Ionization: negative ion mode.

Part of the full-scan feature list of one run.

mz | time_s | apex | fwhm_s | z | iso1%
316.738 | 55 | 2.7e2 | 4 | - | -
126.905 | 55 | 6.5e1 | 5 | - | -
565.042 | 56 | 6.3e2 | 13 | 1 | 19
318.737 | 56 | 1.1e2 | 4 | - | -
397.983 | 56 | 7.4e1 | 4 | - | -
606.068 | 56 | 1.9e2 | 5 | 1 | 20
267.069 | 56 | 1.0e2 | 3 | - | -
262.056 | 57 | 2.3e2 | 2 | - | -
232.888 | 57 | 1.7e2 | 7 | - | -
920.102 | 57 | 1.1e2 | 3 | - | -
535.031 | 57 | 8.2e1 | 4 | - | -
478.032 | 57 | 6.1e1 | 4 | - | -
194.933 | 57 | 6.1e1 | 3 | - | -
341.100 | 57 | 1.4e3 | 2 | - | -
422.020 | 57 | 1.2e3 | 3 | 1 | 20
404.099 | 57 | 1.1e3 | 2 | 1 | 16
601.127 | 57 | 1.0e3 | 3 | 1 | 21
377.081 | 57 | 8.2e2 | 2 | - | -
566.149 | 57 | 6.8e2 | 2 | - | -
242.075 | 57 | 5.8e2 | 2 | 1 | 13
683.218 | 57 | 4.6e2 | 2 | - | -
440.083 | 57 | 4.3e2 | 2 | - | -
441.079 | 57 | 2.5e2 | 2 | - | -
342.111 | 57 | 2.4e2 | 2 | - | -
917.121 | 57 | 2.2e2 | 3 | - | -
943.248 | 57 | 2.2e2 | 2 | - | -
1503.368 | 57 | 1.7e2 | 2 | - | -
1004.208 | 57 | 1.4e2 | 2 | - | -
821.145 | 57 | 1.3e2 | 2 | - | -
224.066 | 57 | 1.3e2 | 2 | - | -
491.991 | 57 | 1.1e2 | 5 | - | -
622.145 | 57 | 1.1e2 | 2 | - | -
261.070 | 57 | 9.6e1 | 7 | - | -
945.111 | 57 | 8.9e1 | 4 | - | -
694.149 | 57 | 6.5e1 | 3 | - | -
280.035 | 57 | 5.8e1 | 4 | - | -
537.050 | 57 | 5.4e1 | 2 | - | -
781.202 | 58 | 5.4e2 | 3 | - | -
503.157 | 58 | 3.5e2 | 2 | - | -
540.050 | 58 | 2.6e2 | 3 | - | -
179.054 | 58 | 2.3e2 | 4 | - | -
643.168 | 58 | 1.3e2 | 3 | - | -
760.073 | 58 | 1.2e2 | 3 | - | -
346.055 | 58 | 8.3e1 | 3 | - | -
477.029 | 58 | 7.6e1 | 5 | - | -
473.150 | 58 | 6.8e1 | 2 | - | -
492.991 | 58 | 6.3e1 | 5 | - | -
337.076 | 58 | 2.2e2 | 3 | - | -
612.954 | 59 | 6.4e1 | 3 | - | -
115.000 | 60 | 7.6e1 | 3 | - | -
133.013 | 61 | 1.3e2 | 8 | - | -
323.025 | 61 | 5.5e1 | 6 | - | -
566.048 | 62 | 9.5e1 | 6 | - | -
115.003 | 62 | 6.2e1 | 11 | - | -
503.159 | 67 | 8.2e1 | 5 | - | -
422.020 | 77 | 7.9e2 | 3 | 1 | 16
346.051 | 78 | 9.2e1 | 3 | - | -
337.075 | 81 | 1.9e2 | 4 | 1 | 21
358.988 | 86 | 2.7e2 | 5 | - | -
344.029 | 86 | 1.7e2 | 8 | - | -
308.071 | 86 | 7.5e1 | 7 | - | -
307.079 | 87 | 1.5e2 | 6 | - | -
143.045 | 87 | 1.1e2 | 6 | - | -
210.087 | 87 | 9.1e1 | 5 | - | -
160.006 | 87 | 5.8e1 | 7 | - | -
306.071 | 87 | 8.6e2 | 7 | - | -
637.116 | 87 | 9.2e1 | 4 | 1 | 23
651.108 | 87 | 7.4e1 | 5 | 1 | 37
666.070 | 88 | 3.1e2 | 5 | - | -
272.087 | 88 | 2.7e2 | 6 | 1 | 14
667.076 | 88 | 2.2e2 | 5 | 1 | 34
254.075 | 88 | 1.4e2 | 7 | - | -
128.033 | 88 | 1.2e2 | 6 | - | -
288.068 | 88 | 9.0e1 | 6 | - | -
179.046 | 88 | 6.7e1 | 8 | - | -
703.063 | 89 | 1.5e2 | 3 | - | -
457.959 | 89 | 8.2e1 | 6 | - | -
815.977 | 90 | 7.6e1 | 5 | - | -
718.030 | 90 | 1.9e2 | 4 | - | -
665.104 | 90 | 1.3e2 | 3 | - | -
815.989 | 90 | 6.8e1 | 3 | - | -
719.046 | 91 | 1.0e2 | 4 | - | -
1024.142 | 91 | 9.6e2 | 5 | 1 | 41
1021.135 | 91 | 1.9e2 | 4 | 1 | 41
1380.170 | 91 | 7.3e1 | 6 | 1 | 46
1421.118 | 91 | 6.4e1 | 5 | - | -
759.001 | 92 | 7.4e1 | 4 | 1 | 33
756.015 | 93 | 4.0e2 | 14 | - | -
241.003 | 93 | 6.7e1 | 3 | - | -
607.904 | 94 | 8.8e1 | 15 | - | -
755.010 | 94 | 1.5e3 | 14 | - | -
757.010 | 95 | 5.1e2 | 14 | 1 | 27
362.033 | 96 | 1.0e2 | 7 | - | -
1135.023 | 96 | 9.0e1 | 9 | - | -
741.020 | 96 | 3.3e2 | 13 | - | -
772.975 | 96 | 1.3e2 | 14 | 1 | 45
527.965 | 96 | 6.1e1 | 5 | - | -
278.072 | 96 | 5.7e1 | 6 | - | -
508.909 | 96 | 5.7e1 | 10 | - | -
357.984 | 97 | 3.5e3 | 11 | - | -
